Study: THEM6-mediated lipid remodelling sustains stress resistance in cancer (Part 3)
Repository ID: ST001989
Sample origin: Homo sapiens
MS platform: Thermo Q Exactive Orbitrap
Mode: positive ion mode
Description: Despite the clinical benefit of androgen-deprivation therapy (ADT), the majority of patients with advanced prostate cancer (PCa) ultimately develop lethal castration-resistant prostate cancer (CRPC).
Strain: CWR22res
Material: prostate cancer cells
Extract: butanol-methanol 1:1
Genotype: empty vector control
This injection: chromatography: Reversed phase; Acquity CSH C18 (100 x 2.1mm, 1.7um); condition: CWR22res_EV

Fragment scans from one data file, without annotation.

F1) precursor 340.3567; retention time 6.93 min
<pre>
340.3553:999
232.7101:230
173.0843:230
75.2704:201
59.7672:190
53.9721:206
</pre>

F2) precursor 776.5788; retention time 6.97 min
<pre>
776.5699:97
408.5855:55
234.5315:61
184.0726:999
157.3365:51
155.3252:60
91.2935:81
87.3112:66
56.0607:43
54.3151:38
</pre>

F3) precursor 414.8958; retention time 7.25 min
<pre>
306.4954:44
218.9420:100
120.9657:999
115.5331:35
89.6189:34
67.9929:30
64.2712:32
57.2776:34
55.3595:32
53.5340:27
</pre>

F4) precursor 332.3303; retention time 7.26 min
<pre>
332.3297:999
259.1880:81
168.1759:60
155.0665:55
149.0589:335
113.8577:57
94.1205:52
77.0784:53
75.9511:50
</pre>

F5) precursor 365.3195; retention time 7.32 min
<pre>
365.3181:999
296.3141:97
248.2076:81
177.8669:71
159.1165:117
157.1006:129
109.9094:80
76.0549:72
51.9399:65
</pre>

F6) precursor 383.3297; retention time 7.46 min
<pre>
383.3281:999
365.3177:589
163.1713:160
91.9879:131
</pre>

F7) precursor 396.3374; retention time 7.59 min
<pre>
396.3373:999
381.3137:284
311.2347:370
284.2131:313
130.9483:160
93.9814:151
60.9250:143
56.0624:132
</pre>

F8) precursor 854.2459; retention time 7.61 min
<pre>
644.2012:425
357.0651:999
215.2187:396
214.9495:371
173.9483:356
93.9008:329
74.0817:294
</pre>

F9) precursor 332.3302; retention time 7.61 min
<pre>
332.3297:999
259.1883:73
203.1250:49
149.0595:301
117.8600:51
87.9637:42
78.8901:43
</pre>

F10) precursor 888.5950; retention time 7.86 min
<pre>
611.5359:999
593.0461:261
583.0756:176
326.0643:196
171.1068:152
85.1017:259
71.0857:247
</pre>

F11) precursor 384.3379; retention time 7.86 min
<pre>
384.3361:999
369.3146:891
312.8314:155
217.8714:147
209.9392:131
</pre>

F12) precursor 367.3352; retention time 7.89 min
<pre>
367.3344:999
348.6975:68
213.1628:76
184.0675:62
181.1451:68
159.1163:182
145.1008:185
133.1011:178
95.0853:72
81.0695:113
</pre>

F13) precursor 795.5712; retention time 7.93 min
<pre>
701.9960:70
683.6307:71
519.9048:70
435.8711:74
410.9175:64
378.3730:56
342.9936:61
200.0232:60
185.0767:88
184.0728:999
</pre>

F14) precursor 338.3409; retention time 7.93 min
<pre>
338.3392:151
321.3137:75
303.8713:51
269.0889:58
177.8583:50
142.9475:999
110.8680:52
75.0134:52
</pre>

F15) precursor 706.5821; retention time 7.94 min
<pre>
509.7314:21
417.2457:21
192.1584:20
186.0767:165
185.0768:202
184.0726:999
</pre>

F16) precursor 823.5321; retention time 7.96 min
<pre>
725.5555:999
666.4791:627
583.8113:197
542.4834:231
420.8683:189
418.3523:150
270.8252:134
86.0958:141
</pre>

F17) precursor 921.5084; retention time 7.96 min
<pre>
725.5502:999
666.4837:511
442.1870:183
436.4230:183
263.7917:160
71.9918:212
</pre>

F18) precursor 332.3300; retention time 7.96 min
<pre>
332.3296:999
308.1038:58
284.7666:57
149.0588:279
134.1437:54
129.1427:55
127.1365:57
91.0539:69
59.9428:50
</pre>

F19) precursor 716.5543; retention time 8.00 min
<pre>
666.9055:82
568.8389:75
554.6725:71
483.7499:71
249.1340:63
184.0727:999
</pre>

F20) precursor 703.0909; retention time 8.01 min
<pre>
184.0727:999
</pre>

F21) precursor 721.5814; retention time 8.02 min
<pre>
721.5757:81
663.9412:55
476.9093:49
463.8708:43
280.0894:45
219.0790:42
192.8904:47
184.0728:999
130.9353:44
</pre>

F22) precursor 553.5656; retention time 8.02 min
<pre>
553.5656:999
462.5003:58
330.1771:59
312.9882:58
252.2689:62
96.9816:51
68.0182:55
52.9069:49
</pre>

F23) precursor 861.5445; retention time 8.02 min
<pre>
687.0826:337
601.5153:999
438.7824:322
412.7137:314
313.2729:474
241.1301:327
224.2740:297
196.9719:306
139.8620:270
129.9322:283
</pre>

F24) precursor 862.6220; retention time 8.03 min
<pre>
844.6226:185
708.3439:191
700.9890:172
539.4407:154
520.5093:804
330.9842:159
264.2673:999
</pre>

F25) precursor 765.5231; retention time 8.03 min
<pre>
624.5041:145
612.2424:46
287.8445:37
287.8108:40
263.1836:34
185.0763:121
184.0726:999
131.1644:33
97.9292:33
</pre>

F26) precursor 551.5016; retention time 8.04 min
<pre>
551.5037:999
270.7996:401
251.2390:498
200.2189:438
198.1791:507
</pre>

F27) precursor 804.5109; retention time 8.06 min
<pre>
768.7827:62
706.5329:128
370.0362:59
184.0727:999
134.8682:51
</pre>

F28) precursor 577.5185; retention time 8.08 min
<pre>
577.5156:999
454.4541:290
338.6906:255
287.7699:262
109.8707:230
80.0470:217
</pre>

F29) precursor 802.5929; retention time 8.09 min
<pre>
606.9191:101
599.7554:93
507.8090:96
476.4281:81
184.0728:999
119.0493:71
60.9545:55
56.0604:68
</pre>

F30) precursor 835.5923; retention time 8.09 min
<pre>
655.4899:111
635.6829:114
436.9933:99
418.1417:104
186.0768:201
185.0764:349
184.0724:999
75.0615:83
</pre>
